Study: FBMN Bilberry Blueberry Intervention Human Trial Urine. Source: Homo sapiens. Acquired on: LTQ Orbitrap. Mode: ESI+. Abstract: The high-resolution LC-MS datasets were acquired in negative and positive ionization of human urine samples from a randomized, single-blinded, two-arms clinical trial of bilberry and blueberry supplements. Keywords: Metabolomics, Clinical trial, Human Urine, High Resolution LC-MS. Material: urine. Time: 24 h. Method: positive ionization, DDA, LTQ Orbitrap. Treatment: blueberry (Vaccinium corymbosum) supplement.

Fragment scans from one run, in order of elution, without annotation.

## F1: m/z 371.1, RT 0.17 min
92.3 20
92.4 16
120.2 15
128.9 15
143.0 21
191.8 20
200.5 17
283.7 32
341.4 44
355.1 100

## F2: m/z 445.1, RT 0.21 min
120.2 17
143.0 17
191.8 20
192.6 19
200.5 17
239.5 16
283.7 35
341.4 46
343.2 15
429.1 100

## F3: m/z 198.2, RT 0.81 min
54.0 7
54.0 8
54.0 8
54.0 7
54.0 9
54.0 8
85.0 53
154.9 9
170.9 100
189.0 28

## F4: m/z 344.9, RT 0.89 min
85.3 9
92.3 8
191.0 26
214.1 50
214.9 100
230.0 12
232.9 12
276.0 36
283.7 12
341.4 19

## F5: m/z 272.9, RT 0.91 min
69.3 16
69.4 15
69.4 10
85.3 11
92.3 10
92.3 12
192.6 10
205.0 62
212.9 10
226.9 100

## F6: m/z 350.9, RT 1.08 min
85.3 5
120.2 4
143.0 4
158.9 49
192.6 4
231.0 28
253.0 100
283.7 8
307.0 6
341.3 7

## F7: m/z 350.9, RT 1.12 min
85.3 12
92.3 9
143.0 9
158.9 61
191.8 7
200.5 8
231.0 28
253.0 100
283.7 15
341.4 23

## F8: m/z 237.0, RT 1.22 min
69.3 21
69.4 19
69.4 14
69.4 19
85.3 21
92.3 16
92.3 15
128.9 13
133.0 29
219.0 100

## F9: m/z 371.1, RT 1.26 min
92.3 15
92.3 17
120.2 14
143.0 15
191.8 14
192.6 13
200.5 18
283.7 26
341.4 43
355.1 100

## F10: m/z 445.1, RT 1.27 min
128.9 16
128.9 21
143.0 20
191.8 19
192.6 18
192.7 16
200.5 18
283.7 32
341.4 51
429.1 100

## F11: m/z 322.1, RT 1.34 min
92.3 3
92.3 3
145.0 7
146.1 7
258.1 16
276.1 30
277.0 17
283.7 6
286.1 47
304.1 100

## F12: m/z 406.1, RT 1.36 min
120.2 8
128.9 8
143.0 7
192.6 8
192.6 8
192.7 7
200.5 9
230.1 100
283.7 16
341.3 23

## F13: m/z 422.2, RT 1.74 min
143.0 7
191.1 100
191.8 9
192.5 8
200.5 9
271.1 11
283.7 17
335.1 22
341.4 21
343.2 7

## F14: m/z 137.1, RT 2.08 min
54.0 5
54.0 6
54.0 7
69.0 32
69.3 5
79.1 5
93.1 23
97.1 8
111.0 100
121.1 8

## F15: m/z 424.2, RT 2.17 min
120.2 11
143.0 11
192.6 9
192.7 9
200.5 8
262.7 11
283.7 18
285.1 9
303.2 100
341.4 26

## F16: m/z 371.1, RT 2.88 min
92.3 11
92.3 12
92.3 10
92.3 10
128.9 10
200.5 10
239.5 10
283.7 23
341.3 32
355.1 100

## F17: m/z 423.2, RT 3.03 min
151.1 32
173.1 13
192.6 11
192.7 10
200.5 12
247.1 100
283.7 20
341.4 28
343.2 10
353.2 16

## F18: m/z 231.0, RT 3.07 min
54.0 28
54.0 39
54.0 21
54.0 28
54.0 23
54.0 16
69.3 19
69.4 24
85.3 19
113.0 100

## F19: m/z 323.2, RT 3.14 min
85.3 22
92.3 16
92.4 14
120.2 13
128.9 15
191.8 14
192.7 14
200.5 15
278.1 100
283.7 32

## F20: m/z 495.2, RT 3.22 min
129.0 5
151.1 12
192.6 5
200.5 5
223.1 100
283.7 8
319.2 5
341.3 12
467.1 8
477.2 4

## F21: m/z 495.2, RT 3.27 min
143.0 14
151.1 12
191.8 14
192.6 14
192.7 14
200.5 17
223.1 100
283.7 31
341.3 43
467.1 23

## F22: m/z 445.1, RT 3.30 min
128.9 14
129.0 14
143.0 13
191.7 13
192.6 15
239.5 14
283.7 31
341.3 37
427.2 25
429.1 100

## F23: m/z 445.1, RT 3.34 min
129.0 13
143.0 13
173.1 18
192.7 19
192.8 12
200.5 13
283.7 23
341.3 40
353.2 21
429.1 100

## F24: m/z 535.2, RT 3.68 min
191.1 7
192.1 25
193.1 12
210.1 100
283.7 2
341.3 3
467.1 2

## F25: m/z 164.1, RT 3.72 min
54.0 18
54.0 27
54.0 21
54.0 16
54.0 15
69.3 19
122.0 20
136.1 70
137.1 100
146.1 13

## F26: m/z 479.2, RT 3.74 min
150.1 3
174.1 4
191.1 100
283.1 3
301.1 81
341.3 3
399.2 3
417.2 3
461.2 15

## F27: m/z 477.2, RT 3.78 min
150.1 4
191.1 100
301.1 27
341.3 6
343.2 9
349.1 7
367.2 6
417.2 5
441.2 20
459.2 95

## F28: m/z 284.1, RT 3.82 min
69.3 4
69.4 4
85.3 5
92.3 4
130.0 4
196.0 10
238.1 82
242.1 100
266.1 94
283.7 6

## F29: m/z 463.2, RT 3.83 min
191.1 21
287.2 53
329.2 33
331.1 14
341.4 19
349.1 65
353.2 17
367.1 100
427.2 48
445.2 86

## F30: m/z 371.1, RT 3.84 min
92.3 13
92.3 13
120.2 12
143.0 11
191.8 11
192.6 11
200.5 16
283.7 24
341.4 31
355.1 100

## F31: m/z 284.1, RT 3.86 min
69.3 7
69.3 7
69.4 7
92.3 6
196.0 7
200.5 6
238.1 73
242.1 66
266.1 100
283.7 8

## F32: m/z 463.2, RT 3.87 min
191.1 33
287.2 46
329.2 38
331.1 14
341.3 15
349.1 60
353.2 16
367.1 100
427.2 54
445.2 91

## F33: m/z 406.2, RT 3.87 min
189.1 100
247.1 3
285.1 50
310.1 46

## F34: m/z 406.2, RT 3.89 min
143.0 4
189.1 100
200.5 4
239.5 4
247.1 4
283.7 8
285.1 47
310.1 42
341.4 5
341.4 6

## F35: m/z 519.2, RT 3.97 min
191.1 33
283.7 39
301.1 100
341.4 47
342.2 26
458.2 61
459.2 23
467.1 29
476.2 36
502.2 20

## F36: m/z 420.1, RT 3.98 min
120.2 13
129.0 11
143.0 13
189.1 46
191.8 12
192.6 14
200.5 13
283.7 28
299.1 100
341.4 34

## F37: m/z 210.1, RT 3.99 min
54.0 41
54.0 47
54.0 48
54.0 26
54.0 38
54.0 26
69.3 40
85.3 25
192.1 100
193.1 43

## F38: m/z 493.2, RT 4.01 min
189.1 11
191.1 100
283.7 10
301.1 33
303.2 33
341.3 8
341.4 10
437.1 11
467.1 9
475.2 19

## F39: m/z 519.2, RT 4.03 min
191.1 14
261.1 3
301.1 100
341.3 3
417.2 3
458.2 9
459.2 24
467.1 3
476.2 46
502.2 13

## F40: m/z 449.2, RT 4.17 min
191.1 100
192.6 3
200.5 3
283.7 7
287.2 78
329.2 8
341.4 6
353.2 6
413.2 11
431.2 11

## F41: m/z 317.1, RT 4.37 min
151.1 2
189.1 38
207.1 10
261.1 100
299.1 58

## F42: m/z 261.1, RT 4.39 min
151.1 100
215.1 10
243.1 29

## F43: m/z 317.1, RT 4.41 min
189.1 43
207.1 25
261.1 100
299.1 62

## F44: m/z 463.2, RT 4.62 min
191.1 34
269.1 13
283.7 4
287.2 100
341.4 5
353.2 3

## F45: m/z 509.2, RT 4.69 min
189.1 100
237.1 46
285.1 19
333.1 63
461.2 80

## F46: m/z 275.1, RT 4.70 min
148.1 3
165.1 100
229.1 16
257.1 32

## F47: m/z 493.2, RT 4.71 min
143.0 4
189.1 17
192.6 4
192.7 4
239.5 4
283.7 7
341.4 11
437.2 8
467.1 6
475.2 100

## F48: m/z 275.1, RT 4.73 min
69.3 5
69.3 5
69.4 3
85.3 4
92.3 4
143.0 3
165.1 100
200.5 3
229.1 13
257.1 31

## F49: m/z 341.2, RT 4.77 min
89.1 16
103.0 59
133.1 49
147.1 34
177.1 16
191.1 22
207.1 45
235.1 100
295.2 61
323.2 87

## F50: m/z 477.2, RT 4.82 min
120.2 16
143.0 15
191.1 100
192.6 14
283.7 29
287.2 29
301.1 14
341.3 36
381.1 34
467.1 26

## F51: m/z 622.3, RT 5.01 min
191.8 10
192.6 12
192.6 10
200.5 9
283.7 21
341.4 28
429.2 100
467.1 13
474.9 9
572.1 19

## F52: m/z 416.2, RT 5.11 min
120.2 5
143.0 6
192.6 6
200.5 8
239.5 6
283.7 10
341.4 17
343.2 6
353.2 24
399.2 100

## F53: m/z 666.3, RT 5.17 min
192.6 9
200.5 9
239.5 8
283.7 20
341.3 20
341.3 19
343.2 8
467.1 17
473.3 100
572.1 17

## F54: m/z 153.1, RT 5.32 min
54.0 17
54.0 24
54.0 26
54.0 21
69.3 17
93.1 33
107.1 37
111.1 20
125.1 31
135.1 100

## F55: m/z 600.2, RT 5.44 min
191.8 13
200.5 16
239.5 14
283.7 27
341.4 33
343.2 13
406.2 46
424.2 100
467.1 22
572.1 23

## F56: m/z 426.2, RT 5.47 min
120.2 6
191.8 8
200.5 7
229.1 8
241.1 49
262.8 7
283.7 12
341.4 20
343.2 7
408.2 100

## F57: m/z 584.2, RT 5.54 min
191.8 12
192.7 12
200.5 17
241.1 32
283.7 31
341.3 46
391.2 22
408.2 100
467.1 24
572.1 21

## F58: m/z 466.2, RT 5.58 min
143.0 16
191.8 14
192.5 14
192.6 15
192.6 14
192.7 15
200.5 15
283.7 30
341.3 52
345.2 100

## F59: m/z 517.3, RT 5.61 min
235.1 38
279.1 28
283.7 25
323.2 31
341.3 36
367.2 23
411.2 22
471.3 27
473.3 22
499.3 100

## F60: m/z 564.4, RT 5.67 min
191.8 6
192.6 5
192.6 5
200.5 6
239.5 6
283.7 10
341.4 17
343.2 6
467.1 10
547.3 100

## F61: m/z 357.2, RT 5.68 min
85.3 10
92.3 6
92.3 7
92.3 6
191.1 9
200.5 7
233.1 100
239.5 6
283.7 12
341.4 19

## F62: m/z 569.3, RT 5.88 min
237.2 15
261.2 10
281.2 19
283.7 10
341.3 17
393.2 94
413.2 63
457.2 100
458.2 13
467.1 10

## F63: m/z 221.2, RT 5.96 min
54.0 9
54.0 11
54.0 13
54.0 13
54.0 11
161.1 30
175.1 15
185.1 24
193.1 100
203.1 61

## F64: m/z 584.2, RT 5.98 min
191.8 4
192.8 4
200.5 4
262.7 4
283.7 9
341.4 12
390.2 68
408.2 100
467.1 7
572.1 8

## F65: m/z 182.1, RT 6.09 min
54.0 23
54.0 31
54.0 20
54.0 15
54.0 20
54.0 15
69.3 16
69.3 15
85.3 15
164.1 100

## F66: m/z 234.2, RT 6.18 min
54.0 26
54.0 29
54.0 21
54.0 41
54.0 19
54.0 19
54.0 20
69.3 25
85.3 18
125.1 100

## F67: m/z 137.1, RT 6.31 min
54.0 27
54.0 34
54.0 37
54.0 22
54.0 23
54.0 25
69.4 23
95.1 25
109.1 29
119.1 100

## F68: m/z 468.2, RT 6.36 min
120.2 16
129.0 16
143.0 20
192.6 17
192.7 20
200.5 17
283.7 33
292.1 100
341.4 38
343.2 16

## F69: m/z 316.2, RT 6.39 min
85.3 17
92.3 17
92.3 16
92.4 19
155.1 100
191.8 16
192.6 16
192.6 16
257.1 56
283.7 31

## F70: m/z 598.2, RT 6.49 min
202.2 5
237.2 12
241.1 38
283.7 9
341.4 12
344.0 6
392.2 100
434.2 9
467.1 9
572.1 8

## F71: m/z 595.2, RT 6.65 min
180.1 14
293.2 16
305.2 24
419.2 100

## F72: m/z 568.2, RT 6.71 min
241.1 10
392.2 100
416.2 3
434.2 16
457.2 8
470.2 4
488.2 6
496.2 14
532.2 17
550.2 10

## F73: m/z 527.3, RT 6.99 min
143.0 13
162.1 13
191.8 10
192.6 10
192.7 9
200.5 11
283.7 21
341.4 28
465.3 100
467.1 17

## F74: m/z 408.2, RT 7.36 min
124.0 11
164.1 6
172.0 59
200.1 5
202.2 15
220.2 31
237.2 36
257.1 100
373.2 11
390.2 11

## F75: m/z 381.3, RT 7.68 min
92.4 12
92.4 9
129.0 9
192.7 11
283.7 14
341.4 24
345.2 10
363.2 11
363.2 10
363.3 100

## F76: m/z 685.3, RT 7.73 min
283.7 5
341.4 6
393.2 16
406.2 100
467.1 4
518.2 4
529.2 10
572.1 4
641.3 4
672.6 4

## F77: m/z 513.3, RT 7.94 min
189.2 69
203.2 35
283.7 31
310.2 50
333.2 73
341.4 43
378.3 100
452.3 33
454.2 50
467.1 28

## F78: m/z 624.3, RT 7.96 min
192.6 5
200.5 4
262.8 5
283.7 10
341.4 16
343.2 6
448.3 100
467.1 11
572.1 10
606.3 71

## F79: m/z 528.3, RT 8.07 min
143.0 18
191.8 16
192.6 15
200.5 19
239.5 17
283.7 29
341.4 50
430.3 100
448.3 19
467.1 31

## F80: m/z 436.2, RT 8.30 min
129.0 7
192.6 7
192.7 7
200.5 8
225.2 9
283.7 13
311.1 100
341.4 17
392.2 87
401.2 11

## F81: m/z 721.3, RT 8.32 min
200.5 7
262.8 6
283.7 12
341.4 20
467.1 13
572.2 13
588.3 37
634.3 100
672.7 13
673.3 22

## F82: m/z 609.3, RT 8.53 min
283.7 4
341.4 5
390.2 42
408.2 86
434.2 10
546.2 28
564.2 100
572.1 4
590.3 6
591.3 6

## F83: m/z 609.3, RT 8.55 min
200.5 9
283.7 18
341.4 23
390.2 28
408.2 74
467.1 16
546.2 26
564.2 63
572.1 16
591.3 100

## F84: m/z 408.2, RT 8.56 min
129.0 7
192.5 8
192.6 7
192.7 8
200.5 9
283.7 16
341.4 20
343.2 8
353.3 6
390.2 100

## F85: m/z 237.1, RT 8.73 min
151.1 3
177.1 55
191.1 21
209.2 3
219.1 100

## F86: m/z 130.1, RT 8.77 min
54.0 46
54.0 41
54.0 36
54.0 26
54.0 24
54.0 24
54.0 24
69.3 23
84.0 100
85.4 28

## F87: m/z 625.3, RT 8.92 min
200.5 5
262.7 5
283.7 10
341.4 16
392.2 99
436.2 35
467.1 10
504.2 5
548.2 100
572.1 9

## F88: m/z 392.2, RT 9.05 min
156.0 55
164.1 5
200.1 9
202.2 7
241.1 100
283.7 8
341.4 12
357.2 14
374.2 10
375.2 11

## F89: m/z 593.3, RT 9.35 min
392.2 100
436.2 24
504.3 5
548.2 50

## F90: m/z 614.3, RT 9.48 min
192.6 16
192.7 18
200.5 19
283.7 35
341.4 36
343.2 19
458.2 100
467.1 33
484.2 17
572.1 29

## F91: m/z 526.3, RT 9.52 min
143.0 19
192.6 16
192.8 13
200.5 14
262.7 13
283.7 27
341.4 46
463.2 100
467.1 30
474.9 13

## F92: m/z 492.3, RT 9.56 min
192.5 12
192.7 12
200.5 13
263.2 12
281.2 100
283.7 20
341.4 36
439.3 12
457.3 24
467.1 22

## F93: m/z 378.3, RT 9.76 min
92.3 18
92.4 20
192.7 18
211.2 21
283.7 32
313.2 76
315.2 40
316.2 100
341.4 42
343.2 18

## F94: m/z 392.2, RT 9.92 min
143.0 6
156.0 45
200.1 7
202.2 6
241.1 100
283.7 11
341.5 16
357.2 10
374.2 9
375.2 11

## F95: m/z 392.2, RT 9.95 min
120.2 8
156.0 46
164.1 7
192.8 8
241.1 100
283.7 16
341.4 18
357.2 12
374.2 11
375.2 12

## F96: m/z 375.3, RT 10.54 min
92.3 19
92.4 12
192.6 11
192.8 13
200.5 12
211.2 26
283.7 28
313.2 100
341.4 25
343.2 12

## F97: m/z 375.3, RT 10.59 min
92.3 14
143.0 12
191.8 13
192.6 13
200.5 12
211.2 23
283.7 20
313.2 100
341.5 33
343.2 12

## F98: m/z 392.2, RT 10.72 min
120.2 14
129.0 15
156.0 48
191.8 15
200.5 14
239.6 15
241.1 100
283.7 31
341.5 40
374.2 16

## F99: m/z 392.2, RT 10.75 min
120.2 15
129.1 15
143.0 16
156.0 49
192.7 17
200.5 18
241.1 100
262.7 16
283.7 30
341.4 42

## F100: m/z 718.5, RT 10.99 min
192.8 8
200.5 9
239.5 9
283.7 16
341.5 24
343.2 9
467.1 16
572.1 15
672.6 14
701.5 100

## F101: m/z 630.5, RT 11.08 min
192.7 10
192.7 9
192.9 9
283.7 22
341.4 25
343.2 10
459.3 11
467.1 17
572.1 16
613.4 100

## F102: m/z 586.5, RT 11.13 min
191.8 12
192.6 12
192.7 12
200.5 17
283.7 26
341.4 46
343.2 12
467.1 27
569.4 100
572.1 27

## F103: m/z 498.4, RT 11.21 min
192.6 13
192.7 15
200.5 19
283.7 37
341.4 46
343.2 15
353.2 18
467.1 29
480.8 32
481.4 100

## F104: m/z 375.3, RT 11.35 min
92.3 16
92.3 14
92.3 15
92.3 14
200.5 15
211.2 20
262.7 14
283.7 30
313.2 100
341.5 36

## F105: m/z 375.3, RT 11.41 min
92.3 19
92.4 16
120.2 18
191.8 17
200.5 18
211.2 25
262.7 17
283.7 31
313.2 100
341.5 45

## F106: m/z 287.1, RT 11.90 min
69.3 27
69.4 19
69.4 17
85.4 16
120.2 16
143.0 15
177.1 100
191.1 21
200.5 15
283.7 27
